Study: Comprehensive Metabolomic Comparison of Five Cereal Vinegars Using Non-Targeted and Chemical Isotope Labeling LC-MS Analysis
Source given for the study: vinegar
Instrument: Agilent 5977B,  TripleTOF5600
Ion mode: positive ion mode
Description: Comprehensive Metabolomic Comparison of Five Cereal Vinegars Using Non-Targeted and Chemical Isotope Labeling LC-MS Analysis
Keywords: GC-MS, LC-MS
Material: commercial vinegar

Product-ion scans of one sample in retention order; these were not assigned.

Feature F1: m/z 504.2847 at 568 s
peak_mz | int
:-: | :-:
420.253 | 100
230.137 | 88
325.223 | 84
244.128 | 67
307.204 | 60
277.193 | 55
212.125 | 50
120.077 | 40
116.068 | 37
261.172 | 32
158.115 | 31
486.251 | 27
194.116 | 25
432.225 | 25

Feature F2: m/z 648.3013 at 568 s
peak_mz | int
:-: | :-:
445.186 | 100
242.070 | 26
373.161 | 13
332.100 | 11
170.049 | 10
214.075 | 7
260.083 | 4
648.306 | 4
244.129 | 2
631.267 | 2

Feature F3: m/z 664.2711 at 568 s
peak_mz | int
:-: | :-:
461.154 | 100
389.134 | 16
343.127 | 11
460.150 | 9
371.127 | 7
345.149 | 7
327.136 | 7
317.109 | 7
415.152 | 6
299.138 | 5
399.121 | 4
417.155 | 4
373.175 | 3
417.183 | 3

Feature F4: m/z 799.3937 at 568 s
peak_mz | int
:-: | :-:
799.384 | 100
781.385 | 42
581.276 | 30
668.309 | 29
552.172 | 15
339.164 | 14
396.192 | 13
524.246 | 12
650.299 | 12
240.095 | 11
560.303 | 9
781.351 | 9
413.212 | 9
508.169 | 8

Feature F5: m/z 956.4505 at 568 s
peak_mz | int
:-: | :-:
956.450 | 100
713.339 | 43
597.304 | 35
354.177 | 32
939.464 | 17
695.319 | 15
243.142 | 12
566.253 | 11
548.254 | 11
489.240 | 9
244.131 | 9
548.230 | 9
695.292 | 8
695.336 | 7

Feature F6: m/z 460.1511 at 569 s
peak_mz | int
:-: | :-:
460.153 | 100
296.117 | 90
257.156 | 65
363.180 | 56
211.146 | 51
140.015 | 45
347.194 | 43
86.099 | 43
343.130 | 43
283.165 | 39
272.048 | 38
265.119 | 38
261.145 | 38
255.087 | 37

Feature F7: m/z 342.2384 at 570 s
peak_mz | int
:-: | :-:
86.098 | 100
199.181 | 84
116.072 | 62
70.067 | 34
227.174 | 25
229.153 | 8
324.135 | 5
126.058 | 4
98.060 | 4
170.046 | 3
156.109 | 2
128.107 | 2
225.137 | 2
213.159 | 2

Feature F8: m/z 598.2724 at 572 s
peak_mz | int
:-: | :-:
229.154 | 100
598.274 | 31
70.068 | 16
227.103 | 11
580.250 | 10
467.185 | 10
241.081 | 9
226.117 | 5
470.236 | 4
370.145 | 4
358.191 | 4
340.187 | 4
195.076 | 4
451.242 | 4

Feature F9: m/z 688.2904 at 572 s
peak_mz | int
:-: | :-:
301.149 | 100
688.288 | 55
369.145 | 49
147.076 | 22
204.095 | 19
516.213 | 19
70.068 | 15
542.207 | 12
448.242 | 11
130.055 | 10
488.229 | 7
670.277 | 7
284.124 | 6
352.126 | 6

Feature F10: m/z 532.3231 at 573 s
peak_mz | int
:-: | :-:
532.320 | 100
253.165 | 27
263.138 | 11
270.197 | 8
385.268 | 4
185.102 | 3
194.115 | 3
288.207 | 2
385.254 | 2
211.146 | 2
70.068 | 2
237.068 | 2
86.105 | 2
225.134 | 1

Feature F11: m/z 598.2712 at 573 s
peak_mz | int
:-: | :-:
229.154 | 100
598.267 | 36
70.067 | 13
227.104 | 12
467.189 | 11
241.079 | 7
374.157 | 7
354.183 | 6
84.044 | 6
421.174 | 6
370.152 | 6
226.117 | 6
580.293 | 6
195.073 | 5

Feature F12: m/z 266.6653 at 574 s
peak_mz | int
:-: | :-:
70.067 | 100
253.163 | 43
263.137 | 22
211.145 | 21
254.161 | 16
98.064 | 14
138.065 | 13
86.098 | 13
112.088 | 10
192.121 | 7
183.145 | 7
194.115 | 5
193.123 | 5
167.117 | 5

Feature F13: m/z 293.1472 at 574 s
peak_mz | int
:-: | :-:
180.065 | 100
120.081 | 30
137.963 | 16
158.070 | 15
144.098 | 14
191.107 | 12
179.062 | 12
275.146 | 10
98.973 | 9
91.052 | 9
185.083 | 8
179.088 | 8
152.074 | 7
121.074 | 7

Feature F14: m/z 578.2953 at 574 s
peak_mz | int
:-: | :-:
578.298 | 100
560.302 | 36
226.120 | 23
213.123 | 14
494.254 | 10
486.158 | 10
261.125 | 9
336.097 | 8
310.141 | 8
70.071 | 7
348.158 | 6
291.168 | 6
241.166 | 3
230.138 | 3

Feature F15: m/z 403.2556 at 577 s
peak_mz | int
:-: | :-:
86.098 | 100
215.136 | 79
189.117 | 62
159.077 | 59
290.176 | 59
187.141 | 43
132.102 | 40
142.122 | 40
74.063 | 38
152.107 | 34
131.081 | 32
143.119 | 31
256.123 | 28
254.157 | 25

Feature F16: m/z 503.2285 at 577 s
peak_mz | int
:-: | :-:
503.227 | 100
245.127 | 15
264.140 | 13
263.136 | 10
244.124 | 4
148.062 | 4
485.194 | 4
86.099 | 4
177.060 | 4
120.079 | 4
322.170 | 3
216.096 | 3
485.214 | 3
247.119 | 3

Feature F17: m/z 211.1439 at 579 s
peak_mz | int
:-: | :-:
211.141 | 100
70.067 | 94
98.060 | 38
86.098 | 31
183.147 | 25
138.127 | 24
94.061 | 20
154.073 | 18
181.093 | 16
169.079 | 16
114.089 | 11
170.045 | 7
72.047 | 7
91.057 | 6

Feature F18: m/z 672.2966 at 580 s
peak_mz | int
:-: | :-:
672.303 | 100
245.111 | 30
428.187 | 23
327.144 | 18
171.091 | 10
144.082 | 10
494.191 | 10
346.165 | 10
346.153 | 9
654.272 | 8
310.117 | 6
474.243 | 6
216.113 | 6
654.302 | 4

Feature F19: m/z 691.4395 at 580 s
peak_mz | int
:-: | :-:
376.227 | 100
227.175 | 75
199.184 | 40
185.127 | 20
263.139 | 18
199.175 | 18
86.099 | 17
637.333 | 15
673.367 | 14
316.225 | 13
280.129 | 12
226.117 | 12
429.215 | 11
157.131 | 11

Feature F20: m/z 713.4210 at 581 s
peak_mz | int
:-: | :-:
398.206 | 100
338.205 | 46
263.135 | 9
226.118 | 8
451.237 | 8
225.120 | 6
488.236 | 6
267.165 | 5
172.038 | 4
708.309 | 3
488.291 | 2
198.120 | 2
263.156 | 2
70.068 | 2

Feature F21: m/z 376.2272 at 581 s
peak_mz | int
:-: | :-:
86.098 | 100
199.179 | 65
227.175 | 24
263.141 | 18
150.058 | 10
69.073 | 10
133.030 | 3

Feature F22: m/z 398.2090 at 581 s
peak_mz | int
:-: | :-:
398.204 | 100
267.169 | 28
172.041 | 10
380.197 | 8
164.067 | 7
110.066 | 4
186.085 | 3
353.225 | 3
188.124 | 3
154.084 | 2
380.105 | 2
380.207 | 2
350.191 | 2
266.107 | 2

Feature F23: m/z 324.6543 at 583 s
peak_mz | int
:-: | :-:
170.049 | 100
242.070 | 96
158.116 | 55
86.097 | 42
214.075 | 38
204.121 | 20
232.068 | 16
124.045 | 14
56.968 | 12
186.111 | 10
260.084 | 10
152.037 | 8
140.040 | 7
209.081 | 7

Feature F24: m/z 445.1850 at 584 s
peak_mz | int
:-: | :-:
445.187 | 100
242.072 | 71
170.049 | 60
373.168 | 34
332.105 | 28
214.074 | 16
188.062 | 9
260.077 | 8
140.040 | 8
124.043 | 7
301.144 | 5
56.969 | 4
341.013 | 4
341.035 | 4

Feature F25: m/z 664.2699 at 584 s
peak_mz | int
:-: | :-:
461.159 | 100
389.136 | 13
343.133 | 10
345.148 | 8
317.117 | 8
460.159 | 7
371.123 | 7
297.123 | 7
373.182 | 6
417.162 | 6
415.147 | 5
325.122 | 4
271.111 | 4
299.143 | 4

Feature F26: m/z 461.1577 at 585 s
peak_mz | int
:-: | :-:
461.161 | 100
343.129 | 63
389.138 | 56
299.145 | 37
373.178 | 36
297.128 | 33
345.149 | 31
158.026 | 28
317.117 | 27
371.126 | 24
140.017 | 24
271.117 | 24
417.176 | 23
213.124 | 21

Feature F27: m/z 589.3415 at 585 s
peak_mz | int
:-: | :-:
213.124 | 100
214.127 | 51
589.335 | 16
136.075 | 14
235.142 | 13
264.143 | 12
70.067 | 12
236.144 | 10
263.140 | 10
327.215 | 7
137.080 | 6
116.072 | 6
341.186 | 5
86.100 | 4

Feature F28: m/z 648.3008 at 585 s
peak_mz | int
:-: | :-:
445.184 | 100
242.069 | 23
373.167 | 13
332.098 | 12
170.047 | 8
214.073 | 7
648.296 | 5
260.080 | 3

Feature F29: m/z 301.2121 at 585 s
peak_mz | int
:-: | :-:
70.068 | 100
283.111 | 34
142.122 | 28
170.050 | 22
283.201 | 19
229.151 | 15
132.105 | 14
86.098 | 12
283.156 | 12
195.053 | 12
255.072 | 9
241.103 | 9
238.106 | 8
56.972 | 8

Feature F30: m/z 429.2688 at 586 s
peak_mz | int
:-: | :-:
226.105 | 100
229.152 | 16
173.125 | 10
201.122 | 7
213.087 | 6
429.263 | 4
99.043 | 4
284.168 | 4
249.123 | 3
120.081 | 3
86.098 | 3
70.068 | 3
195.077 | 3
314.221 | 2

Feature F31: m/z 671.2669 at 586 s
peak_mz | int
:-: | :-:
445.184 | 100
242.067 | 23
170.048 | 15
671.273 | 13
468.156 | 12
373.169 | 10
332.105 | 6
468.217 | 5
669.108 | 5
240.091 | 5
385.192 | 4
344.142 | 4
332.076 | 4
569.741 | 4

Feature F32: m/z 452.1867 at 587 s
peak_mz | int
:-: | :-:
226.108 | 100
432.206 | 52
249.076 | 42
144.080 | 10
235.055 | 10
162.069 | 8
352.164 | 6
181.079 | 6
145.030 | 5
143.046 | 5
248.091 | 5
242.076 | 5
209.073 | 4
434.184 | 4

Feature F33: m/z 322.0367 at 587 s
peak_mz | int
:-: | :-:
276.044 | 100
130.955 | 92
214.051 | 78
206.971 | 77
237.019 | 72
118.088 | 65
148.968 | 65
223.970 | 65
158.027 | 63
188.033 | 55
168.085 | 52
237.955 | 52
232.057 | 51
251.962 | 42

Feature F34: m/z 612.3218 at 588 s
peak_mz | int
:-: | :-:
612.319 | 100
497.248 | 6
594.277 | 6
375.177 | 5
374.174 | 5
594.225 | 5
357.065 | 4
177.057 | 3
540.272 | 3
244.131 | 3
514.277 | 2
266.995 | 2
261.166 | 2
452.254 | 2

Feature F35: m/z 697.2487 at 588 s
peak_mz | int
:-: | :-:
494.133 | 100
460.145 | 62
356.138 | 39
459.219 | 34
247.017 | 32
427.098 | 31
404.126 | 30
471.191 | 28
227.109 | 28
471.223 | 26
547.135 | 26
529.144 | 22
653.214 | 19
247.118 | 18

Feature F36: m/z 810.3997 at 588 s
peak_mz | int
:-: | :-:
810.396 | 100
459.211 | 25
459.242 | 12
610.268 | 9
398.201 | 7
341.184 | 6
244.139 | 5
638.331 | 4
610.303 | 4
573.089 | 4
315.169 | 4
448.177 | 4
792.433 | 4
287.166 | 3

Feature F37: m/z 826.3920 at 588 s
peak_mz | int
:-: | :-:
401.203 | 100
711.333 | 88
213.124 | 26
475.174 | 20
268.131 | 19
263.133 | 15
437.193 | 14
235.127 | 14
229.111 | 14
327.176 | 12
309.099 | 12
155.042 | 11
588.345 | 11
564.268 | 11

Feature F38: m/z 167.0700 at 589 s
peak_mz | int
:-: | :-:
167.068 | 100
123.043 | 85
78.047 | 53
84.958 | 38
121.073 | 37
77.041 | 36
122.036 | 24
51.027 | 22
106.042 | 19
65.042 | 18
91.053 | 18
56.966 | 15
105.034 | 13
72.942 | 11

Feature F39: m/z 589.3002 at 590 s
peak_mz | int
:-: | :-:
213.123 | 100
214.126 | 48
235.145 | 12
263.143 | 11
70.067 | 10
136.075 | 10
341.181 | 9
264.144 | 9
226.116 | 7
236.148 | 6
116.071 | 5
137.079 | 4
474.271 | 3
327.218 | 3

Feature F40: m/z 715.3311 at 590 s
peak_mz | int
:-: | :-:
715.325 | 100
245.112 | 29
471.208 | 24
217.131 | 5
374.174 | 4
227.107 | 3
600.293 | 3
669.228 | 3
459.221 | 3
342.169 | 3
70.066 | 2
356.158 | 2
618.285 | 2
199.108 | 2

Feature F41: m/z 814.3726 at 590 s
peak_mz | int
:-: | :-:
575.272 | 100
447.224 | 64
796.377 | 17
314.190 | 17
429.222 | 16
342.183 | 15
581.266 | 14
709.330 | 13
588.337 | 12
681.332 | 12
217.133 | 10
213.123 | 9
350.172 | 7
478.245 | 7

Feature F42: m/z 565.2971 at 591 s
peak_mz | int
:-: | :-:
337.147 | 100
450.232 | 96
183.149 | 76
422.238 | 51
547.139 | 34
240.096 | 33
379.074 | 28
70.068 | 27
211.142 | 26
397.086 | 23
529.129 | 22
481.111 | 22
213.122 | 22
349.067 | 22

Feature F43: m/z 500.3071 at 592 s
peak_mz | int
:-: | :-:
203.101 | 100
500.305 | 68
157.133 | 49
70.067 | 31
280.169 | 27
86.097 | 25
188.089 | 25
261.124 | 25
383.271 | 23
201.123 | 22
385.259 | 21
313.188 | 21
185.131 | 21
229.155 | 21

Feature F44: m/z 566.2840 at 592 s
peak_mz | int
:-: | :-:
245.113 | 100
566.286 | 52
358.195 | 45
70.067 | 27
213.126 | 19
451.234 | 16
380.086 | 14
548.161 | 13
337.153 | 13
338.157 | 12
183.147 | 12
398.096 | 12
211.144 | 11
227.106 | 11

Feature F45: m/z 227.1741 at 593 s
peak_mz | int
:-: | :-:
167.067 | 100
149.058 | 19
77.041 | 16
78.045 | 11
181.079 | 10
123.046 | 9
134.047 | 8
153.133 | 6
105.031 | 5
211.013 | 5
123.036 | 5
107.045 | 4
118.914 | 4
97.990 | 3

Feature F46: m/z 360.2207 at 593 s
peak_mz | int
:-: | :-:
201.126 | 100
86.098 | 38
200.139 | 26
184.111 | 16
155.116 | 16
141.102 | 13
156.118 | 13
183.110 | 12
70.068 | 11
156.101 | 8
144.107 | 8
213.123 | 8
87.099 | 8
229.138 | 7

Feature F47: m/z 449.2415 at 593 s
peak_mz | int
:-: | :-:
173.128 | 100
201.124 | 83
449.239 | 81
249.124 | 69
229.153 | 41
279.133 | 28
72.083 | 28
150.057 | 28
86.101 | 27
136.075 | 23
70.069 | 21
300.199 | 21
350.218 | 16
120.084 | 14

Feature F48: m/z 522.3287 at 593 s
peak_mz | int
:-: | :-:
213.123 | 100
522.323 | 93
326.208 | 28
197.129 | 22
312.184 | 19
169.132 | 18
70.068 | 17
211.145 | 16
215.146 | 15
486.205 | 14
407.271 | 13
343.157 | 10
468.213 | 10
438.201 | 8

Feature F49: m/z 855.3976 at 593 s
peak_mz | int
:-: | :-:
855.391 | 100
469.239 | 47
244.128 | 40
226.118 | 22
612.276 | 21
387.165 | 8
373.189 | 7
419.218 | 6
501.248 | 6
616.294 | 5
459.201 | 4
215.138 | 4
147.073 | 3
452.207 | 3

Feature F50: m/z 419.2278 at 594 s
peak_mz | int
:-: | :-:
215.137 | 100
70.068 | 30
120.081 | 27
272.159 | 18
419.231 | 17
235.118 | 11
127.087 | 9
169.133 | 7
205.101 | 7
401.208 | 6
155.081 | 6
378.143 | 4
149.023 | 3
162.099 | 3

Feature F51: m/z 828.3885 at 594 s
peak_mz | int
:-: | :-:
828.386 | 100
473.236 | 63
682.318 | 51
810.379 | 40
581.272 | 27
226.118 | 18
455.228 | 13
620.305 | 13
456.212 | 13
373.183 | 12
327.163 | 12
811.368 | 10
470.240 | 8
438.200 | 8

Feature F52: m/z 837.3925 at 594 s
peak_mz | int
:-: | :-:
837.386 | 100
722.319 | 25
594.262 | 10
611.291 | 10
566.274 | 6
235.118 | 5
207.122 | 4
694.336 | 4
478.247 | 4
363.175 | 4
820.360 | 3
566.251 | 3
740.325 | 2
227.103 | 2

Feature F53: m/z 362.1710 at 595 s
peak_mz | int
:-: | :-:
169.134 | 100
70.068 | 94
362.166 | 83
197.128 | 33
265.163 | 16
72.083 | 13
265.116 | 12
138.053 | 10
120.082 | 9
166.087 | 6
219.114 | 5
219.152 | 3
247.104 | 3
55.062 | 2

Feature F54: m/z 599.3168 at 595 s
peak_mz | int
:-: | :-:
599.315 | 100
226.119 | 23
374.205 | 15
389.188 | 14
183.151 | 9
70.068 | 9
211.143 | 8
136.076 | 7
233.126 | 7
486.224 | 6
261.120 | 4
244.126 | 4
341.201 | 3
485.215 | 3

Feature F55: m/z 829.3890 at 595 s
peak_mz | int
:-: | :-:
829.384 | 100
490.231 | 37
474.236 | 23
683.319 | 23
811.390 | 17
473.242 | 15
473.221 | 13
582.271 | 11
226.117 | 10
621.305 | 9
665.299 | 8
471.247 | 7
811.347 | 6
794.352 | 6

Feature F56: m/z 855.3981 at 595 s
peak_mz | int
:-: | :-:
855.400 | 100
244.128 | 49
469.240 | 47
612.269 | 30
226.117 | 17
616.310 | 10
516.305 | 7
373.195 | 7
387.166 | 6
419.229 | 6
452.215 | 5
240.095 | 4
852.688 | 3
501.237 | 3

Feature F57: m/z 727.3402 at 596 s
peak_mz | int
:-: | :-:
244.130 | 100
727.341 | 41
488.252 | 37
217.133 | 25
147.076 | 11
337.152 | 11
484.220 | 10
456.221 | 10
227.102 | 6
70.067 | 6
240.098 | 5
245.130 | 4
130.049 | 3
391.200 | 2

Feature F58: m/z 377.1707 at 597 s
peak_mz | int
:-: | :-:
169.135 | 100
72.083 | 78
377.171 | 55
151.128 | 30
156.077 | 26
86.099 | 24
152.105 | 20
338.196 | 17
324.125 | 17
70.067 | 16
359.196 | 13
150.043 | 11
117.073 | 11
110.061 | 11

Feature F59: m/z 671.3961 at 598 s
peak_mz | int
:-: | :-:
173.128 | 100
201.121 | 69
332.218 | 66
453.212 | 33
653.319 | 26
522.237 | 21
396.188 | 20
186.087 | 18
540.232 | 14
285.154 | 14
461.227 | 14
368.192 | 9
211.108 | 8
540.258 | 8

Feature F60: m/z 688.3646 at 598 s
peak_mz | int
:-: | :-:
688.362 | 100
486.270 | 29
245.128 | 17
430.192 | 16
217.135 | 12
671.324 | 8
375.239 | 7
670.261 | 6
313.141 | 6
70.067 | 5
373.186 | 4
630.275 | 4
556.190 | 4
358.214 | 4
